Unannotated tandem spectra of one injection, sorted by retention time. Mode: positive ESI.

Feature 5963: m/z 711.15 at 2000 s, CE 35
260.09 <4.4>
344.10 <11.1>
353.03 <8.6>
359.06 <100.0>

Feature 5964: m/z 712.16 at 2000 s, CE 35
260.17 <4.4>
343.97 <14.9>
345.06 <13.1>
353.00 <9.2>
354.02 <6.2>
359.10 <92.1>
360.12 <100.0>

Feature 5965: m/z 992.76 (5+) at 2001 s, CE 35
700.40 <54.4>
755.57 <29.2>
756.41 <27.5>
764.62 <49.3>
821.35 <75.3>
877.63 <27.2>
912.07 <39.8>
934.83 <32.6>
1048.24 <56.1>
1049.12 <29.9>
1056.17 <27.7>
1065.19 <76.2>
1104.86 <100.0>
1105.85 <55.9>
1107.01 <29.9>
1107.71 <54.3>
1187.65 <29.9>
1376.48 <69.1>

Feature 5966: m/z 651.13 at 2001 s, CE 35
314.12 <11.5>
329.06 <100.0>

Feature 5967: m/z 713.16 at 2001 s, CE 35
260.00 <4.4>
261.11 <6.1>
344.04 <15.1>
345.07 <12.6>
346.08 <10.3>
352.96 <7.4>
354.01 <6.3>
355.15 <7.6>
359.06 <82.6>
360.08 <100.0>
361.08 <91.5>

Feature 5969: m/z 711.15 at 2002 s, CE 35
260.20 <3.8>
344.09 <10.5>
353.00 <7.5>
359.10 <100.0>

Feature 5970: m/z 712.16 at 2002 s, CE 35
260.08 <4.9>
261.22 <3.3>
329.09 <3.1>
343.99 <13.7>
345.15 <10.2>
353.01 <8.1>
354.11 <8.1>
359.10 <93.5>
360.07 <100.0>

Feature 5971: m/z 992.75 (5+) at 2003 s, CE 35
699.39 <38.2>
764.43 <76.8>
765.50 <28.4>
820.86 <30.1>
840.12 <30.9>
849.50 <41.8>
944.71 <58.2>
1048.50 <74.9>
1056.06 <34.0>
1064.59 <37.4>
1104.81 <100.0>
1107.34 <46.7>
1115.07 <41.8>
1188.97 <52.8>
1207.75 <35.2>
1235.54 <42.4>
1274.78 <44.2>
1376.64 <53.2>

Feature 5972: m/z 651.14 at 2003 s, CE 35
314.12 <10.0>
329.05 <100.0>

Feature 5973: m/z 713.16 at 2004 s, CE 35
260.05 <5.8>
261.25 <3.3>
329.20 <3.0>
344.05 <10.2>
345.07 <13.7>
346.13 <6.4>
352.99 <12.1>
354.03 <7.3>
355.09 <6.7>
359.11 <82.6>
360.11 <88.1>
361.10 <100.0>

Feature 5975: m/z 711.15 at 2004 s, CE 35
260.07 <4.2>
329.07 <3.3>
344.11 <10.9>
353.03 <8.2>
359.07 <100.0>

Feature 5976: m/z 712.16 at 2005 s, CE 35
260.10 <6.0>
261.13 <3.2>
329.14 <3.8>
344.06 <11.3>
345.17 <9.3>
353.04 <6.0>
354.11 <7.1>
359.13 <87.2>
360.14 <100.0>

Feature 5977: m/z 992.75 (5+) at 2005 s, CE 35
700.65 <29.7>
764.71 <45.0>
821.05 <24.0>
831.26 <26.7>
836.48 <19.2>
918.10 <85.8>
944.89 <38.8>
949.79 <43.9>
1048.80 <53.0>
1064.93 <79.9>
1104.93 <100.0>
1105.61 <27.6>
1144.84 <52.0>
1187.14 <27.8>
1189.62 <27.7>
1273.52 <36.6>
1274.23 <44.5>
1417.02 <26.6>

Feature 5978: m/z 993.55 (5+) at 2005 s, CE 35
700.64 <23.2>
764.87 <46.9>
821.71 <28.5>
918.26 <24.2>
945.46 <39.1>
949.36 <24.7>
950.15 <26.2>
1048.37 <49.9>
1049.10 <34.8>
1064.83 <26.0>
1104.92 <100.0>
1105.84 <71.6>
1107.63 <49.8>
1188.01 <22.0>
1188.86 <23.8>
1236.87 <29.5>
1274.69 <35.8>
1377.24 <37.7>

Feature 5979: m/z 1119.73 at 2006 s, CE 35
614.64 <16.4>
810.20 <28.8>
859.85 <80.5>
881.02 <9.5>
935.51 <37.5>
956.05 <65.3>
957.42 <36.6>
1083.38 <100.0>
1098.16 <25.7>
1101.51 <59.0>

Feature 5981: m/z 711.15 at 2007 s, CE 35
260.02 <3.0>
329.18 <5.7>
344.11 <14.3>
353.07 <8.9>
359.12 <100.0>

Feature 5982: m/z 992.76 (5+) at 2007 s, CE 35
700.09 <41.2>
756.31 <21.6>
764.43 <37.8>
765.10 <36.0>
820.95 <34.0>
912.09 <29.3>
934.55 <31.0>
949.33 <37.3>
1031.39 <26.1>
1047.91 <38.9>
1048.56 <24.9>
1049.18 <23.3>
1104.80 <77.0>
1107.64 <57.1>
1144.99 <100.0>
1188.28 <26.5>
1236.49 <34.0>
1273.91 <41.1>

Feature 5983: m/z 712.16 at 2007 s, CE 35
260.13 <5.4>
329.10 <3.2>
330.17 <6.1>
344.00 <13.3>
345.09 <9.6>
352.96 <9.2>
354.05 <7.1>
359.09 <85.6>
360.09 <100.0>

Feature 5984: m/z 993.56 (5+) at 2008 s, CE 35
700.77 <52.4>
764.94 <47.1>
821.24 <44.1>
935.16 <27.0>
944.88 <40.4>
949.35 <40.1>
950.26 <30.3>
1048.29 <50.2>
1049.03 <38.6>
1064.81 <43.9>
1105.40 <100.0>
1108.07 <83.8>
1145.60 <44.0>
1189.33 <28.8>
1236.33 <38.6>
1274.55 <61.6>
1376.94 <24.5>
1377.73 <43.9>

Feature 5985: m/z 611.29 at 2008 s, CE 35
195.13 <12.2>
196.08 <11.3>
236.18 <7.2>
365.26 <6.5>
366.32 <10.7>
367.26 <10.5>
368.27 <8.0>
370.23 <8.0>
397.25 <38.7>
398.24 <71.7>
399.28 <80.7>
436.22 <6.3>
437.15 <9.9>
438.24 <8.2>
448.23 <20.5>
449.20 <85.2>
450.15 <100.0>
579.19 <50.0>

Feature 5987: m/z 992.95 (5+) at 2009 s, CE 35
700.35 <37.6>
764.64 <57.5>
820.96 <31.7>
821.65 <31.6>
918.37 <28.5>
949.23 <42.9>
1048.03 <26.3>
1048.74 <66.4>
1065.31 <43.3>
1104.57 <71.0>
1105.36 <100.0>
1107.38 <60.4>
1108.09 <34.4>
1145.08 <39.9>
1188.92 <53.8>
1236.20 <75.2>
1274.07 <50.0>
1377.00 <65.9>

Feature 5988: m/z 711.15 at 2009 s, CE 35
260.11 <4.7>
329.18 <5.4>
344.12 <11.6>
353.12 <7.6>
359.08 <100.0>

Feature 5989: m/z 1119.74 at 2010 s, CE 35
535.12 <14.1>
695.38 <100.0>
776.28 <18.5>
810.57 <58.3>
829.67 <59.4>
957.63 <39.7>
971.93 <14.1>
1076.10 <79.5>

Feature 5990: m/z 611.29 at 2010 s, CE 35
195.08 <16.6>
196.09 <8.3>
365.23 <7.0>
366.17 <12.7>
367.19 <13.7>
369.20 <8.1>
370.23 <11.2>
397.20 <44.6>
398.18 <75.9>
399.22 <88.7>
436.16 <10.8>
437.17 <12.7>
438.18 <13.4>
448.22 <29.3>
449.18 <83.6>
450.12 <100.0>
578.40 <7.5>
579.27 <50.0>

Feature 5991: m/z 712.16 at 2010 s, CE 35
260.10 <5.0>
261.17 <4.1>
329.15 <3.5>
330.21 <4.7>
343.92 <19.3>
345.14 <13.5>
353.00 <4.4>
354.04 <7.9>
359.09 <94.7>
360.08 <100.0>

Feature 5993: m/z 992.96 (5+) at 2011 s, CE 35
755.45 <37.0>
765.05 <27.6>
911.38 <28.6>
918.23 <36.7>
934.76 <66.4>
945.08 <41.5>
949.28 <43.6>
1048.15 <40.6>
1048.91 <32.5>
1064.79 <27.5>
1104.88 <100.0>
1105.70 <29.7>
1106.86 <23.8>
1115.15 <26.3>
1189.15 <30.0>
1245.66 <56.6>
1274.61 <59.3>
1376.43 <33.5>

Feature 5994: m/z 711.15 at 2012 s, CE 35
260.16 <4.1>
329.02 <3.9>
344.08 <13.1>
353.07 <7.2>
359.06 <100.0>

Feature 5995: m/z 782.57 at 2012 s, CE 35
452.35 <18.0>
485.22 <12.1>
502.18 <39.9>
522.58 <26.5>
605.14 <14.7>
610.06 <30.2>
620.41 <71.1>
641.36 <18.6>
664.59 <16.5>
684.20 <13.2>
687.22 <25.8>
706.85 <36.2>
708.10 <100.0>
735.74 <91.0>
736.56 <46.6>
753.72 <20.3>
758.19 <37.3>
764.88 <39.8>

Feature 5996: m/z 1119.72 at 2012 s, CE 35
554.06 <100.0>
939.45 <38.2>

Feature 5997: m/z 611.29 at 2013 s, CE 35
195.26 <11.1>
196.22 <7.7>
366.25 <9.5>
367.22 <12.5>
369.21 <9.0>
397.21 <41.5>
398.23 <64.7>
399.25 <78.7>
436.30 <6.6>
437.21 <8.8>
438.11 <11.1>
448.14 <22.4>
449.17 <74.6>
450.24 <100.0>
578.18 <7.2>
579.26 <44.6>
593.05 <6.6>
594.36 <6.7>

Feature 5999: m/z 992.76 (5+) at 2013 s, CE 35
756.00 <19.8>
821.16 <23.9>
836.70 <18.7>
892.57 <26.9>
911.89 <17.6>
935.66 <19.8>
949.09 <43.4>
1048.36 <45.8>
1104.82 <100.0>
1105.73 <19.7>
1107.48 <62.8>
1120.13 <25.0>
1145.25 <26.7>
1188.76 <35.5>
1208.04 <20.4>
1236.56 <30.7>
1244.99 <26.1>
1376.61 <40.8>

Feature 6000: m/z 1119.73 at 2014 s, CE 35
504.33 <15.7>
628.44 <46.7>
785.67 <12.9>
918.32 <24.1>
1027.66 <65.9>
1060.75 <100.0>

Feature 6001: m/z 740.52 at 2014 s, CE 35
599.43 <100.0>

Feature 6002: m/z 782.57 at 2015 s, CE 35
366.38 <31.7>
491.72 <24.0>
502.40 <100.0>
520.31 <63.7>
536.05 <18.4>
599.59 <19.0>
607.04 <12.1>
617.38 <17.6>
659.34 <35.4>
661.86 <15.2>
682.36 <19.2>
699.10 <16.8>
703.90 <29.6>
725.53 <19.3>
735.89 <53.2>
736.64 <34.9>
752.42 <17.2>
764.43 <53.5>

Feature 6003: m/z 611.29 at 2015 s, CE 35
195.13 <14.4>
196.17 <6.7>
236.21 <8.3>
365.31 <8.8>
366.20 <11.9>
367.16 <14.4>
369.15 <8.5>
370.28 <9.8>
397.28 <44.1>
398.25 <63.0>
399.23 <81.2>
437.22 <7.7>
438.23 <10.3>
448.28 <26.1>
449.24 <79.5>
450.22 <100.0>
578.81 <13.6>
579.43 <36.8>

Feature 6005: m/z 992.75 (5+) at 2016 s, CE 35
764.61 <96.9>
765.58 <41.2>
821.09 <50.3>
849.90 <50.4>
893.33 <41.5>
902.74 <56.0>
917.72 <43.7>
935.27 <84.1>
944.51 <87.4>
1048.61 <45.4>
1064.93 <62.1>
1104.52 <100.0>
1107.32 <84.5>
1145.11 <60.0>
1145.73 <55.1>
1273.69 <60.7>
1274.54 <47.5>
1376.51 <75.6>

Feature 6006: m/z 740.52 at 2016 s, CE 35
599.48 <100.0>

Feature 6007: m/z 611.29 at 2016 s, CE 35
195.12 <15.5>
196.24 <8.2>
366.28 <10.2>
367.30 <9.6>
369.21 <7.7>
370.18 <9.8>
397.17 <29.6>
398.26 <61.4>
399.25 <85.5>
437.15 <9.8>
438.19 <9.3>
448.25 <23.1>
449.21 <70.2>
450.28 <100.0>
578.11 <9.0>
579.33 <41.0>
593.16 <7.3>
594.41 <7.1>

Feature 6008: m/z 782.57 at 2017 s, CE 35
222.26 <15.0>
443.57 <11.4>
502.27 <99.0>
520.45 <65.9>
556.66 <20.7>
564.15 <20.5>
606.32 <14.3>
618.84 <33.2>
620.07 <12.5>
658.46 <12.1>
688.22 <38.7>
730.66 <39.3>
736.09 <100.0>
746.53 <25.2>
747.28 <16.9>
764.24 <46.7>
765.43 <28.1>
768.01 <15.8>

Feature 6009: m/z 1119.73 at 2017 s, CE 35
683.38 <61.4>
823.33 <78.8>
828.40 <66.0>
935.51 <62.2>
957.60 <100.0>
989.97 <42.7>
1048.66 <25.4>
1101.62 <71.2>
1102.46 <99.5>

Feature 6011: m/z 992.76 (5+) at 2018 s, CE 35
700.17 <63.9>
755.93 <43.7>
764.53 <60.0>
820.76 <35.8>
874.46 <24.9>
949.12 <24.8>
1048.22 <79.4>
1065.13 <73.7>
1104.36 <26.8>
1105.34 <26.0>
1107.31 <100.0>
1144.67 <61.4>
1145.45 <32.8>
1189.04 <38.4>
1207.25 <26.8>
1273.72 <25.1>
1376.39 <38.9>
1377.17 <30.5>

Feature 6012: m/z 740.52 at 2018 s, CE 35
599.45 <100.0>

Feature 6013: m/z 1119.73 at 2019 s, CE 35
734.38 <30.6>
789.60 <32.2>
810.42 <60.0>
829.43 <100.0>
880.72 <16.9>
885.46 <33.5>
903.56 <20.9>
989.30 <86.9>

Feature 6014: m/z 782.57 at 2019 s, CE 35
441.38 <25.2>
479.85 <7.8>
481.51 <11.4>
497.83 <8.8>
502.17 <31.6>
520.27 <24.4>
539.17 <35.7>
601.47 <8.3>
608.91 <10.9>
610.06 <9.0>
707.68 <34.4>
718.85 <82.0>
736.14 <100.0>
736.81 <14.2>
737.89 <8.9>
759.40 <21.8>
762.16 <10.4>
764.28 <10.6>

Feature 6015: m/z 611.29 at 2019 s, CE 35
195.03 <9.9>
196.13 <10.7>
236.14 <6.0>
366.33 <9.0>
367.30 <7.3>
368.14 <5.8>
369.26 <10.2>
370.22 <10.2>
397.19 <29.6>
398.22 <65.6>
399.21 <84.7>
437.20 <10.1>
438.15 <12.1>
448.23 <24.0>
449.22 <70.7>
450.25 <100.0>
579.29 <37.0>
593.24 <6.1>

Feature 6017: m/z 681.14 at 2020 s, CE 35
260.08 <3.5>
314.10 <16.3>
329.08 <100.0>
353.11 <3.2>

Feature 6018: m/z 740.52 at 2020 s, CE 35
599.37 <100.0>

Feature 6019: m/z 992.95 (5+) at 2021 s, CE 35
755.62 <22.8>
764.40 <23.7>
765.15 <39.4>
850.22 <29.0>
911.87 <28.6>
934.78 <35.0>
935.64 <24.1>
944.60 <79.2>
949.16 <26.5>
1065.15 <33.3>
1104.55 <32.8>
1105.37 <100.0>
1107.66 <38.3>
1114.63 <20.9>
1188.79 <27.7>
1207.35 <47.8>
1274.08 <63.3>
1376.20 <23.5>

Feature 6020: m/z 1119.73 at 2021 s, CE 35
442.53 <30.0>
627.48 <47.9>
794.90 <28.7>
957.34 <100.0>
1061.16 <11.7>
1100.92 <38.1>
1101.61 <35.4>

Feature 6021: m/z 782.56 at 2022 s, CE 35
352.17 <6.0>
372.30 <11.5>
448.14 <14.5>
489.42 <12.5>
502.50 <11.9>
520.47 <6.0>
571.46 <6.9>
594.35 <6.4>
599.50 <5.7>
602.91 <18.6>
610.39 <5.5>
654.87 <5.0>
682.90 <8.6>
698.56 <7.7>
708.40 <5.5>
719.13 <100.0>
725.78 <9.1>
736.48 <30.2>

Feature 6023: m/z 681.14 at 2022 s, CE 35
260.08 <3.0>
314.11 <15.0>
329.06 <100.0>
353.13 <3.3>

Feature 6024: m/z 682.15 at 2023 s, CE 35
260.10 <3.0>
314.15 <17.7>
315.17 <14.3>
329.13 <100.0>
330.14 <99.0>
353.07 <3.8>
354.12 <3.3>

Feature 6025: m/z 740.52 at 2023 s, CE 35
599.44 <100.0>

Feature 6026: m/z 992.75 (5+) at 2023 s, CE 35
699.07 <34.3>
700.61 <68.4>
717.95 <24.6>
764.72 <33.9>
769.05 <43.7>
877.43 <19.0>
918.33 <65.2>
944.57 <53.8>
948.78 <27.1>
1048.28 <98.9>
1073.92 <23.5>
1104.65 <100.0>
1144.57 <56.3>
1188.74 <78.6>
1235.74 <61.6>
1274.25 <41.0>
1292.64 <19.3>
1376.51 <73.1>

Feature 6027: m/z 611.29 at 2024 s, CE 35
195.22 <13.4>
196.24 <8.2>
236.19 <8.4>
237.16 <7.5>
366.10 <7.1>
367.25 <10.6>
368.25 <7.9>
369.25 <8.6>
397.24 <26.9>
398.26 <62.7>
399.23 <89.6>
437.33 <8.2>
438.30 <11.9>
448.14 <19.3>
449.23 <59.7>
450.24 <100.0>
579.36 <37.8>
593.32 <7.6>

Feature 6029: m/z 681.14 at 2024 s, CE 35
314.07 <16.6>
329.09 <100.0>
352.99 <3.3>

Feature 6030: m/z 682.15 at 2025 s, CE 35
260.13 <3.8>
261.18 <3.2>
314.07 <18.5>
315.07 <17.3>
329.13 <95.5>
330.13 <100.0>
353.06 <4.4>
354.01 <4.7>

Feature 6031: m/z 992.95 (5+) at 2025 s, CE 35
700.67 <36.1>
737.26 <28.5>
764.61 <66.1>
821.08 <83.5>
830.46 <100.0>
850.11 <33.9>
949.15 <67.0>
1048.19 <60.9>
1065.27 <52.3>
1105.23 <71.2>
1107.47 <83.6>
1110.90 <38.3>
1144.91 <49.1>
1187.77 <44.6>
1235.86 <28.3>
1273.91 <76.6>
1274.66 <50.2>
1376.98 <60.0>

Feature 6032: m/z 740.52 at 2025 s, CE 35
599.38 <100.0>

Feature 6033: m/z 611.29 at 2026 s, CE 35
195.08 <12.8>
196.22 <11.7>
236.17 <6.4>
365.19 <5.3>
366.28 <7.4>
367.20 <11.2>
369.18 <8.1>
370.29 <8.3>
397.22 <37.6>
398.26 <70.9>
399.28 <84.3>
436.30 <5.6>
437.12 <11.8>
438.11 <9.7>
448.34 <22.3>
449.20 <68.2>
450.26 <100.0>
579.12 <58.7>
